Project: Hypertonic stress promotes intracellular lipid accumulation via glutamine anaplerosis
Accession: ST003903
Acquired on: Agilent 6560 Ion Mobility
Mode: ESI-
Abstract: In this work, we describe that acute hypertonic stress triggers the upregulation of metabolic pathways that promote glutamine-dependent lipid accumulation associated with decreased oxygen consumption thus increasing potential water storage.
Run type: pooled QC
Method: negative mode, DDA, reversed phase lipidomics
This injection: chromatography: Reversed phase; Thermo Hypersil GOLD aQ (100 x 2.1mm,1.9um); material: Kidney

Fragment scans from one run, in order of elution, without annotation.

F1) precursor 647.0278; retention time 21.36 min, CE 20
productMz = [443.0118,483.0255,522.9979,208.9846,391.0175,207.0019,481.0416,543.0218,111.0446,429.0023]
y = [999,859,645,573,569,550,545,542,537,511]

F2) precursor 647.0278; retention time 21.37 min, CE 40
productMz = [402.9967,463.2553,313.0434,246.9973,166.8814,318.9823,204.9875,197.0017,135.0072,248.9952]
y = [999,947,930,922,835,798,779,770,756,706]

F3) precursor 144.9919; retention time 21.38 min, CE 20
productMz = [132.9651,129.1720,142.1349,123.9623,105.0601,140.9881,142.9893,118.9660,134.1705,124.8892]
y = [999,555,395,299,296,265,224,222,222,185]

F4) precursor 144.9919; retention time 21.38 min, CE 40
productMz = [110.0901,129.1641,104.0470,121.0226,120.9002,111.9866,114.8984]
y = [999,289,241,218,144,124,120]

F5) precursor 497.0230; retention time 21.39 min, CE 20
productMz = [287.0086,332.9943,497.0206,177.0539,352.9977,312.9861,333.0300,416.9984,375.1820,368.9825]
y = [999,857,663,645,603,584,519,483,473,426]

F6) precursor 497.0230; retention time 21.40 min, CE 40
productMz = [312.9855,292.9863,111.0773,252.9838,190.9912,253.9802,262.9906,251.8238,268.9771,396.9869]
y = [999,830,802,776,734,692,598,579,534,448]

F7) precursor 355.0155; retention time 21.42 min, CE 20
productMz = [210.9995,255.0065,309.3132,296.2169,295.0005,227.9968,190.9874,219.9852,297.2470,230.9995]
y = [999,861,696,682,663,634,484,458,444,386]

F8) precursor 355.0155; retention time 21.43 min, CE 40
productMz = [227.9975,178.9923,179.0092,197.9874,254.9849,191.2312,338.3544,140.9925,191.1108,243.1434]
y = [999,733,507,467,415,386,189,189,140,100]

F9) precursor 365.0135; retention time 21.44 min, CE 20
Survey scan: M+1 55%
productMz = [324.9933,244.9914,208.9987,257.9735,222.9797,217.0066,220.9954,256.9808,344.9832,272.7938]
y = [999,953,946,806,496,311,293,240,210,94]

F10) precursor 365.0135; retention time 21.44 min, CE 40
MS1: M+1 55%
productMz = [190.9918,104.9979,236.9982,128.9912,278.9770,161.0215,197.0025,178.9907,170.1693,349.0278]
y = [999,678,577,451,409,409,371,338,158,73]

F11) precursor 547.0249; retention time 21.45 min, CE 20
productMz = [296.9750,197.0041,294.9869,346.9904,252.9895,419.0017,316.9799,217.0018,365.9691,381.9751]
y = [999,916,793,786,753,711,701,692,659,611]

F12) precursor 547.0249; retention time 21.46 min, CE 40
productMz = [167.1036,165.0354,337.0078,258.9805,284.9939,440.2798,342.9793,303.0016,110.9863,293.9915]
y = [999,992,918,915,785,691,593,526,475,460]

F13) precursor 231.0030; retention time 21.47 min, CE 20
productMz = [144.9959,140.9971,124.9436,186.0074,146.0529,135.0014,196.9022,204.8452,213.1125,167.0475]
y = [999,778,140,106,95,93,93,82,75,70]

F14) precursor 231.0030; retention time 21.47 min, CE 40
productMz = [116.9923,140.9929,187.9804,117.0136,148.9453,215.9285,125.0680,146.9619,167.8438,199.1628]
y = [999,606,109,100,68,61,59,59,50,46]

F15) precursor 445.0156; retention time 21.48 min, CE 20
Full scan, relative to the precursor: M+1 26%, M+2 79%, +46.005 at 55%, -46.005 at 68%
productMz = [252.9932,214.9705,261.0183,314.9889,317.0013,201.0010,277.0085,226.9940,144.9890,124.9207]
y = [999,932,780,755,732,691,665,637,614,601]

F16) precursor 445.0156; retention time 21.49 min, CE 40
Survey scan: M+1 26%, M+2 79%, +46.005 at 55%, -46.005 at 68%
productMz = [169.0513,145.0079,204.9760,309.9728,205.0056,252.9883,325.0513,212.9908,137.0562,152.9951]
y = [999,879,798,793,789,739,691,651,621,599]

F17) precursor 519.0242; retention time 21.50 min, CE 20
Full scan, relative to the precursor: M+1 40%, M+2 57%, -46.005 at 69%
productMz = [288.9916,173.0833,100.9641,399.0136,109.0209,331.0037,390.9783,328.9741,479.0159,499.0518]
y = [999,912,891,876,852,851,769,764,751,680]

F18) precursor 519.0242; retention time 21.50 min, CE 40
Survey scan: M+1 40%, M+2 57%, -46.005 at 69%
productMz = [314.9856,334.9830,343.0654,328.9837,316.9751,224.9723,414.9907,400.9926,101.0009,284.9881]
y = [999,985,737,667,633,560,544,514,474,473]

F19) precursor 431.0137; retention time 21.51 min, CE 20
productMz = [302.9833,330.9908,287.0749,227.0162,229.0012,143.0720,431.0132,328.9824,326.9728,318.9758]
y = [999,995,984,913,831,769,689,652,610,476]

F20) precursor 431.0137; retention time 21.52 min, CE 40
productMz = [149.0055,213.0166,278.0135,258.9743,240.9802,238.9980,159.0183,221.0077,226.9934,143.0672]
y = [999,790,706,448,441,414,409,353,275,247]

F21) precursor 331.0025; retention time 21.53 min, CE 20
productMz = [125.0960,101.0060,142.9927,266.9855,159.0036,291.9895,250.9875,290.9881,239.2118,143.0063]
y = [999,771,622,588,542,519,490,293,239,182]

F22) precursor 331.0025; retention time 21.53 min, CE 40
productMz = [125.0625,117.0120,111.0112,154.9926,311.3034,329.2711,224.7897,156.1850,316.7991,102.0775]
y = [999,830,582,498,123,101,79,79,70,66]

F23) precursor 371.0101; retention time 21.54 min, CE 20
productMz = [270.9986,294.3045,310.3243,337.2751,190.0995,202.0140,166.9943,307.2679,255.1954,260.9875]
y = [999,974,691,606,550,525,520,487,447,434]

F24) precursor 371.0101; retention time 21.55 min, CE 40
productMz = [200.9901,173.9913,204.9820,224.9926,215.9921,182.9899,305.1731,263.0045,246.9996,177.0889]
y = [999,890,880,699,662,577,475,458,291,266]

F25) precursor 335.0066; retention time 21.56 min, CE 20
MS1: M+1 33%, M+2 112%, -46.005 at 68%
productMz = [140.9950,178.9975,179.9823,106.9955,183.0074,246.9777,266.9834,210.9825,248.8813,249.8026]
y = [999,715,679,611,555,496,465,238,231,177]

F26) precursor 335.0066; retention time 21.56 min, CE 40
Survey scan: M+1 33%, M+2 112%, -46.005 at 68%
productMz = [246.9809,221.9899,169.8678,318.3171,325.0389,225.8645,228.8432,180.0995,247.0405,214.9690]
y = [999,575,161,107,99,76,66,61,56,56]

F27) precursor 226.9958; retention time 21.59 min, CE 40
productMz = [199.1235,204.1292,109.8787,192.2371,190.8273,146.0949,118.9736,212.8436,124.1444,124.0823]
y = [999,472,417,389,371,341,305,278,260,250]

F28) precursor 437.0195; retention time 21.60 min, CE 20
productMz = [304.9783,149.9521,272.9949,263.0125,328.9832,236.9986,325.9993,353.9717,234.9797,356.9941]
y = [999,802,777,773,728,583,580,525,512,454]

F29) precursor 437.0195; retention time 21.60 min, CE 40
productMz = [252.9899,252.9456,330.9791,254.9767,216.9879,253.0339,116.9946,202.9743,356.9734,242.9913]
y = [999,357,349,268,249,246,238,234,179,124]

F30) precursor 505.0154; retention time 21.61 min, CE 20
productMz = [360.9877,340.9814,233.0014,358.9919,417.0237,112.9825,143.0709,485.0260,204.9833,296.9959]
y = [999,627,543,530,298,297,278,275,262,252]
